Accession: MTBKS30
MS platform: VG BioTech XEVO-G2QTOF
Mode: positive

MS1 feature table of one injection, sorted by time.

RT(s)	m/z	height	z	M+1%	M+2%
496	325.238	2.7e2	-	-	-
496	142.118	2.4e2	-	-	-
496	147.931	1.7e2	-	-	-
496	195.996	1.4e2	-	-	-
496	186.983	2.4e2	-	-	-
496	470.293	1.5e2	-	-	-
496	511.247	4.2e2	-	-	-
496	224.169	4.0e2	-	-	-
496	518.357	3.5e2	-	-	-
497	279.229	2.8e2	-	-	-
497	437.278	1.9e2	-	-	-
497	285.184	5.0e2	-	-	-
497	419.259	2.2e2	-	-	-
497	130.048	2.2e2	-	-	-
497	139.988	3.4e2	-	-	-
497	490.316	2.8e2	-	-	-
497	90.506	2.8e2	-	-	-
497	149.930	2.0e2	-	-	-
497	186.978	1.8e2	-	-	-
497	519.345	1.8e2	-	-	-
497	295.208	1.5e2	-	-	-
497	110.020	3.2e2	-	-	-
497	130.006	1.8e2	-	-	-
497	455.295	1.7e2	-	-	-
497	516.340	1.3e2	-	-	-
498	455.280	3.6e2	1	38	-
498	484.246	1.9e2	-	-	-
498	186.958	1.5e2	-	-	-
498	151.033	1.4e2	-	-	-
498	143.037	1.6e2	-	-	-
498	148.059	1.3e2	-	-	-
498	184.983	4.4e2	-	-	-
498	490.306	2.4e2	-	-	-
498	511.252	2.1e2	-	-	-
498	171.151	1.6e2	-	-	-
498	158.007	1.4e2	-	-	-
498	91.501	1.2e2	-	-	-
499	171.099	3.1e2	-	-	-
499	113.017	2.2e2	-	-	-
499	111.117	2.6e2	-	-	-
